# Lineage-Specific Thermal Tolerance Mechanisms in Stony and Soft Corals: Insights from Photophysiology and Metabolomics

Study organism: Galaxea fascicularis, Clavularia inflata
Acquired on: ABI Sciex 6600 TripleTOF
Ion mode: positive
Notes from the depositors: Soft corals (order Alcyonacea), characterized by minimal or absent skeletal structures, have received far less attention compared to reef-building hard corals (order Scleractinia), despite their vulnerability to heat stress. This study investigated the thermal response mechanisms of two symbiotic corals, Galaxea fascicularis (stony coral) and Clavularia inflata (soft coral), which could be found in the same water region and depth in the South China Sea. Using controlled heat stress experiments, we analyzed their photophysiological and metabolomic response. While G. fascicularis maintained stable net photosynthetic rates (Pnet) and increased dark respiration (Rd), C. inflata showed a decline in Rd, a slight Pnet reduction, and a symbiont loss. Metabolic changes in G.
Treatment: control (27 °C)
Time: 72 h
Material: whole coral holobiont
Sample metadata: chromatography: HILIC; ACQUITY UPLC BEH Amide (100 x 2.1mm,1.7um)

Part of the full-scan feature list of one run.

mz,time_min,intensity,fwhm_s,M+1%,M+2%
75.397,2.25,1.7e6,9,-,-
527.206,2.25,1.5e6,17,-,-
380.279,2.25,1.4e6,7,-,-
565.262,2.25,1.3e6,7,-,-
423.176,2.25,1.2e6,9,-,-
78.063,2.25,1.1e6,9,-,-
662.535,2.26,6.1e6,11,-,-
649.523,2.26,4.2e6,10,-,-
75.844,2.26,4.2e6,9,-,-
194.081,2.26,3.5e6,11,-,-
556.530,2.26,2.8e6,3,-,-
954.681,2.26,2.4e6,3,-,-
75.620,2.26,1.9e6,11,-,-
73.839,2.26,1.2e6,7,-,-
712.550,2.27,6.4e6,7,57,-
74.287,2.27,5.4e6,7,-,-
226.107,2.27,4.4e6,14,-,-
71.172,2.27,3.8e6,4,-,-
333.129,2.27,3.2e6,7,-,-
671.592,2.27,2.5e6,13,-,-
70.948,2.27,1.6e6,3,-,-
730.561,2.27,1.5e6,11,-,-
185.092,2.27,1.4e6,5,-,-
966.577,2.27,1.2e6,10,-,-
654.251,2.27,1.1e6,5,-,-
494.177,2.27,1.0e6,10,-,-
524.394,2.28,3.7e6,5,-,-
686.536,2.28,3.2e6,11,-,-
350.284,2.28,2.3e6,3,-,-
710.535,2.28,1.7e6,4,-,-
74.175,2.28,1.1e6,6,-,-
72.841,2.29,3.4e6,4,-,-
97.067,2.29,2.5e6,3,-,-
688.493,2.29,2.3e6,5,-,-
138.066,2.29,1.7e6,60,-,-
696.520,2.29,1.6e6,5,-,-
182.190,2.29,1.6e6,6,-,-
72.282,2.29,1.4e6,7,-,-
98.060,2.29,1.3e6,7,-,-
688.551,2.31,1.4e7,9,-,-
72.730,2.31,8.4e6,7,-,-
500.395,2.31,6.6e6,5,34,-
520.363,2.31,6.0e6,4,-,-
900.550,2.31,3.6e6,3,-,-
660.521,2.31,2.6e6,9,-,-
555.337,2.31,2.6e6,20,-,-
259.129,2.31,2.3e6,24,-,-
672.519,2.31,2.1e6,8,-,-
684.520,2.31,2.1e6,9,-,-
378.129,2.31,1.9e6,17,-,-
446.326,2.31,1.7e6,17,-,-
979.538,2.31,1.5e6,15,-,-
804.669,2.31,1.5e6,7,-,-
736.570,2.31,1.4e6,8,-,-
706.561,2.31,1.3e6,3,-,-
215.104,2.31,1.3e6,20,-,-
72.617,2.31,1.3e6,7,-,-
764.638,2.31,1.1e6,5,-,-
96.956,2.32,1.4e7,3,-,-
910.712,2.32,1.3e7,5,62,19
136.087,2.32,9.4e6,13,-,-
698.535,2.32,9.4e6,7,53,-
429.187,2.32,8.0e6,3,-,-
97.068,2.32,7.9e6,2,-,-
622.504,2.32,7.0e6,8,50,-
88.625,2.32,4.5e6,24,-,-
96.955,2.32,2.9e6,3,-,-
508.192,2.32,2.9e6,3,-,-
555.238,2.32,2.5e6,4,-,-
71.284,2.32,2.4e6,9,-,-
894.585,2.32,2.1e6,3,-,-
416.174,2.32,1.9e6,5,-,-
159.066,2.32,1.9e6,58,-,-
242.284,2.32,1.8e6,14,-,-
790.655,2.32,1.7e6,11,-,-
687.538,2.32,1.7e6,7,-,-
888.597,2.32,1.5e6,3,-,-
768.630,2.32,1.3e6,5,-,-
513.307,2.32,1.1e6,4,-,-
390.275,2.33,1.2e7,19,25,-
498.380,2.33,9.8e6,4,33,-
71.173,2.33,5.8e6,6,-,-
850.668,2.33,4.7e6,4,64,-
760.607,2.33,1.5e6,13,-,-
613.523,2.34,1.6e7,10,-,-
674.535,2.34,1.4e7,7,46,-
824.651,2.34,7.8e6,6,57,-
86.956,2.34,3.7e6,3,-,-
88.736,2.34,3.7e6,3,-,-
451.259,2.34,3.4e6,3,-,-
822.634,2.34,1.9e6,11,-,-
778.651,2.34,1.9e6,11,-,-
71.060,2.34,1.5e6,6,-,-
788.639,2.34,1.2e6,6,-,-
115.050,2.34,1.1e6,5,-,-
610.505,2.35,5.3e6,9,44,-
807.608,2.35,4.0e6,4,85,-
852.680,2.35,3.0e6,4,-,-
950.741,2.35,2.1e6,3,-,-
474.378,2.35,2.0e6,5,-,-
417.787,2.35,1.8e6,6,-,-
88.290,2.35,1.7e6,5,-,-
878.613,2.35,1.4e6,5,-,-
494.347,2.36,1.1e7,4,37,-
804.584,2.36,7.9e6,3,52,-
88.512,2.36,7.8e6,4,-,-
762.622,2.36,4.8e6,10,48,-
834.576,2.36,3.8e6,3,71,-
472.363,2.36,3.5e6,4,-,-
838.620,2.36,3.5e6,4,55,-
759.529,2.36,1.7e6,4,-,-
751.626,2.36,1.4e6,7,-,-
482.395,2.37,1.3e7,11,36,-
86.957,2.37,9.6e6,3,-,-
824.602,2.37,9.5e6,3,64,-
814.622,2.37,8.0e6,3,-,-
455.384,2.37,7.4e6,5,39,-
85.399,2.37,7.3e6,3,-,-
806.566,2.37,5.5e6,4,-,-
87.068,2.37,4.7e6,4,-,-
792.586,2.37,4.5e6,5,61,-
611.540,2.37,4.0e6,5,-,-
89.179,2.37,3.9e6,3,-,-
392.292,2.37,3.2e6,5,-,-
361.274,2.37,3.0e6,8,-,-
904.590,2.37,2.8e6,3,89,-
774.540,2.37,1.7e6,5,-,-
656.545,2.37,1.5e6,3,-,-
83.618,2.37,1.4e6,4,-,-
766.574,2.38,9.2e6,5,54,-
790.573,2.38,7.7e6,4,55,-
780.587,2.38,6.8e6,6,62,-
636.497,2.38,5.5e6,5,43,-
798.591,2.38,4.6e6,3,65,-
738.542,2.38,4.5e6,4,53,-
85.511,2.38,3.3e6,4,-,-
629.545,2.38,2.4e6,7,-,-
734.555,2.38,1.4e6,6,-,-
739.626,2.38,1.2e6,7,-,-
302.305,2.39,8.3e6,8,25,-
816.595,2.39,7.4e6,6,55,-
89.066,2.39,4.8e6,5,-,-
375.260,2.39,2.0e6,3,-,-
88.112,2.39,1.6e6,19,-,-
786.587,2.40,1.2e7,3,57,23
88.955,2.40,8.0e6,6,-,-
468.379,2.40,5.6e6,3,-,-
754.567,2.40,5.4e6,7,51,-
576.389,2.40,5.4e6,3,-,-
334.295,2.40,4.7e6,8,-,-
74.060,2.40,3.8e6,63,-,-
892.630,2.40,3.3e6,5,-,-
284.294,2.40,2.9e6,9,-,-
876.727,2.40,1.8e6,5,-,-
144.982,2.40,1.3e6,11,-,-
826.592,2.41,1.5e7,4,50,-
598.504,2.41,8.5e6,7,44,-
624.438,2.41,4.4e6,3,-,-
286.310,2.41,4.0e6,3,-,-
513.343,2.41,3.3e6,4,-,-
441.368,2.41,3.2e6,3,-,-
613.554,2.41,2.8e6,7,38,-
938.586,2.41,2.6e6,3,-,-
878.744,2.41,1.9e6,7,-,-
446.346,2.41,1.8e6,5,-,-
83.060,2.43,1.2e7,11,-,-
766.535,2.43,2.5e6,10,-,-
888.597,2.43,2.1e6,3,52,-
155.081,2.43,1.5e6,9,-,-
81.045,2.43,1.4e6,7,-,-
84.044,2.43,1.3e6,6,-,-
844.603,2.44,1.3e7,6,53,19
832.592,2.44,9.5e6,5,55,52
734.590,2.44,3.9e6,9,-,-
862.570,2.44,3.4e6,3,-,-
752.675,2.44,2.5e6,4,-,-
766.691,2.44,2.5e6,6,-,-
748.569,2.44,2.4e6,5,-,-
864.572,2.44,1.9e6,5,-,-
726.621,2.44,1.6e6,7,-,-
140.082,2.44,1.3e6,5,-,-
177.066,2.44,1.3e6,5,-,-
464.336,2.44,1.3e6,4,-,-
841.652,2.45,4.0e6,5,-,-
388.295,2.45,2.8e6,5,-,-
826.636,2.45,2.6e6,3,-,-
725.610,2.45,1.7e6,9,-,-
198.123,2.45,1.4e6,7,-,-
580.436,2.45,1.4e6,3,-,-
706.560,2.45,1.3e6,4,-,-
156.149,2.46,1.2e7,3,-,-
738.660,2.46,7.8e6,8,46,-
786.660,2.46,6.8e6,5,49,28
784.648,2.46,6.0e6,5,58,-
413.337,2.46,3.6e6,3,-,-
774.663,2.46,2.4e6,7,46,-
90.291,2.46,2.1e6,3,-,-
363.216,2.46,1.5e6,7,-,-
756.613,2.47,1.3e7,7,52,-
557.356,2.47,8.2e6,3,-,-
750.538,2.47,5.8e6,3,35,-
806.630,2.47,5.2e6,5,56,-
472.192,2.47,4.7e6,7,-,-
772.649,2.47,4.4e6,6,50,-
440.348,2.47,4.3e6,3,-,-
666.532,2.47,2.7e6,5,-,-
809.647,2.47,2.2e6,5,-,-
680.547,2.47,2.2e6,7,-,-
805.618,2.47,2.0e6,3,-,-
107.060,2.47,1.2e6,9,-,-
341.134,2.47,1.2e6,5,-,-
591.440,2.47,1.1e6,6,-,-
84.292,2.47,1.0e6,3,-,-
746.629,2.48,1.4e7,6,52,18
448.342,2.48,1.0e7,5,32,-
356.144,2.48,4.6e6,6,-,-
799.601,2.48,4.1e6,3,-,-
893.632,2.48,2.6e6,3,-,-
252.109,2.48,2.4e6,4,-,-
954.610,2.48,1.6e6,8,-,-
375.176,2.48,1.4e6,7,-,-
990.575,2.48,1.2e6,4,-,-
699.595,2.48,1.2e6,4,-,-
190.109,2.48,1.2e6,11,-,-
311.258,2.48,1.1e6,6,-,-
778.596,2.49,1.1e7,5,55,-
780.612,2.49,9.0e6,5,52,-
78.287,2.49,4.0e6,4,-,-
770.632,2.49,3.4e6,7,69,-
850.592,2.49,3.1e6,6,60,-
128.143,2.49,2.7e6,3,-,-
81.402,2.49,1.9e6,7,-,-
992.593,2.49,1.9e6,10,-,-
78.399,2.49,1.9e6,5,-,-
81.178,2.49,1.7e6,7,-,-
798.525,2.49,1.5e6,3,-,-
188.118,2.49,1.0e6,6,-,-
752.584,2.50,1.5e7,5,62,-
774.566,2.50,8.6e6,5,51,-
754.598,2.50,8.2e6,8,51,-
860.600,2.50,4.4e6,5,55,-
446.326,2.50,2.9e6,7,-,-
136.062,2.50,2.7e6,9,-,-
790.617,2.50,2.5e6,5,-,-
416.202,2.50,2.2e6,8,-,-
92.068,2.50,1.8e6,5,-,-
758.448,2.50,1.7e6,3,-,-
722.489,2.50,1.7e6,9,-,-
748.550,2.50,1.5e6,3,-,-
174.077,2.50,1.5e6,16,-,-
268.300,2.51,1.1e7,3,-,-
750.567,2.51,8.8e6,4,51,-
742.598,2.51,8.8e6,9,59,-
774.623,2.51,6.9e6,13,-,-
868.678,2.51,4.4e6,10,51,-
538.325,2.51,3.7e6,3,-,-
76.954,2.51,2.8e6,6,-,-
223.108,2.51,2.8e6,7,-,-
750.659,2.51,2.1e6,7,-,-
137.082,2.51,1.7e6,7,-,-
79.621,2.51,1.6e6,6,-,-
966.577,2.51,1.6e6,7,-,-
200.093,2.51,1.5e6,11,-,-
513.330,2.53,1.2e7,3,-,-
814.592,2.53,9.6e6,4,48,-
740.583,2.53,5.0e6,5,59,-
380.279,2.53,4.2e6,5,-,-
784.547,2.53,3.7e6,3,47,-
738.569,2.53,3.2e6,3,-,-
78.063,2.53,2.5e6,8,-,-
423.137,2.53,1.4e6,9,-,-
958.554,2.53,1.4e6,3,-,-
201.113,2.53,1.3e6,8,-,-
164.118,2.53,1.2e6,9,-,-
230.248,2.54,1.2e7,3,-,-
734.627,2.54,1.2e7,9,40,-
746.592,2.54,9.1e6,13,50,-
360.287,2.54,7.0e6,3,-,-
736.644,2.54,6.8e6,9,49,-
74.063,2.54,5.6e6,3,-,-
840.649,2.54,5.1e6,11,-,-
77.178,2.54,3.2e6,6,-,-
762.586,2.54,3.2e6,4,-,-
722.536,2.54,2.2e6,4,-,-
651.227,2.54,1.6e6,4,-,-
77.289,2.54,1.5e6,4,-,-
749.647,2.54,1.4e6,4,-,-
720.613,2.55,1.4e7,8,46,-
724.644,2.55,1.1e7,9,46,-
75.844,2.55,8.5e6,3,-,-
72.730,2.55,8.0e6,5,-,-
142.097,2.55,6.1e6,5,-,-
75.620,2.55,5.3e6,3,-,-
75.396,2.55,5.1e6,3,-,-
72.506,2.55,5.1e6,5,-,-
302.305,2.55,4.8e6,3,-,-
717.321,2.55,3.6e6,3,-,-
370.161,2.55,3.0e6,3,-,-
607.183,2.55,2.4e6,3,-,-
646.506,2.55,2.1e6,9,-,-
611.200,2.55,1.6e6,7,-,-
587.229,2.55,1.5e6,5,-,-
75.173,2.55,1.5e6,5,-,-
71.172,2.56,8.7e6,3,-,-
75.956,2.56,5.6e6,3,-,-
724.550,2.56,5.4e6,5,55,-
77.402,2.56,4.8e6,5,-,-
73.839,2.56,3.2e6,5,-,-
77.513,2.56,2.5e6,4,-,-
75.508,2.56,2.2e6,5,-,-
750.521,2.56,2.2e6,4,-,-
78.959,2.56,1.9e6,10,-,-
143.036,2.56,1.7e6,9,-,-
402.187,2.56,1.6e6,5,-,-
75.844,2.57,1.5e7,3,-,-
72.841,2.57,7.0e6,3,-,-
499.314,2.57,6.9e6,3,-,-
74.399,2.57,6.8e6,4,-,-
183.061,2.57,6.2e6,12,-,-
115.123,2.57,5.0e6,3,-,-
71.284,2.57,3.9e6,5,-,-
74.175,2.57,2.8e6,3,-,-
71.060,2.57,2.2e6,3,-,-
78.511,2.57,1.9e6,7,-,-
72.393,2.57,1.7e6,3,-,-
128.090,2.57,1.6e6,13,-,-
78.735,2.57,1.6e6,5,-,-
214.109,2.57,1.6e6,7,-,-
125.025,2.57,1.4e6,5,-,-
712.550,2.58,1.5e7,4,47,-
686.536,2.58,8.5e6,5,46,-
660.521,2.58,5.1e6,8,-,-
102.128,2.58,3.9e6,3,-,-
72.282,2.58,3.8e6,5,-,-
72.617,2.58,3.7e6,3,-,-
804.670,2.58,3.1e6,8,-,-
160.045,2.58,2.5e6,15,-,-
222.020,2.58,2.4e6,5,-,-
788.639,2.58,2.3e6,12,-,-
803.659,2.58,1.9e6,7,-,-
121.076,2.58,1.7e6,23,-,-
98.060,2.58,1.5e6,5,-,-
74.510,2.58,1.4e6,3,-,-
319.114,2.58,1.2e6,4,-,-
142.035,2.59,1.3e7,12,-,-
206.046,2.59,1.2e7,5,-,-
684.521,2.59,4.6e6,5,43,-
634.504,2.59,4.4e6,6,37,-
287.163,2.59,2.6e6,5,-,-
70.724,2.59,1.7e6,5,-,-
218.046,2.60,1.3e7,5,11,-
299.163,2.60,9.4e6,4,-,-
311.163,2.60,8.7e6,3,-,-
72.506,2.60,8.5e6,5,-,-
70.949,2.60,6.8e6,5,-,-
235.092,2.60,4.3e6,3,-,-
158.012,2.60,4.2e6,13,-,-
401.102,2.60,3.8e6,3,-,-
768.634,2.60,3.4e6,5,-,-
596.159,2.60,3.2e6,3,-,-
804.254,2.60,2.8e6,7,-,-
413.102,2.60,2.1e6,3,-,-
72.953,2.60,2.1e6,3,-,-
201.088,2.60,2.1e6,12,-,-
737.573,2.60,1.6e6,9,-,-
610.504,2.61,1.4e7,7,40,-
71.284,2.61,7.5e6,3,-,-
672.520,2.61,6.2e6,5,42,-
688.493,2.61,6.0e6,4,41,-
620.489,2.61,3.5e6,6,42,-
790.656,2.61,3.3e6,9,52,-
234.020,2.61,3.0e6,5,-,-
661.523,2.61,2.5e6,7,-,-
793.580,2.61,1.4e6,8,-,-
181.028,2.63,1.2e7,15,-,-
124.024,2.63,8.2e6,13,-,-
802.654,2.63,3.9e6,9,-,-
98.096,2.63,3.8e6,7,-,-
1002.614,2.63,2.9e6,4,88,-
805.257,2.63,2.4e6,5,-,-
385.274,2.63,2.4e6,6,-,-
792.254,2.63,2.3e6,6,-,-
378.129,2.63,2.2e6,3,-,-
144.032,2.63,1.7e6,13,-,-
758.592,2.63,1.6e6,7,-,-
197.062,2.63,1.6e6,3,-,-
844.605,2.64,1.1e7,7,53,21
738.624,2.64,7.3e6,7,52,-
458.177,2.64,5.9e6,4,-,-
661.483,2.64,5.5e6,4,37,-
98.975,2.64,4.9e6,11,-,-
89.060,2.64,4.6e6,3,-,-
71.060,2.64,3.5e6,5,-,-
740.601,2.64,3.3e6,3,-,-
356.145,2.64,2.7e6,3,-,-
748.570,2.64,1.7e6,13,-,-
126.022,2.64,1.6e6,9,-,-
265.165,2.65,1.0e7,3,-,-
177.112,2.65,9.4e6,3,-,-
133.086,2.65,3.8e6,3,-,-
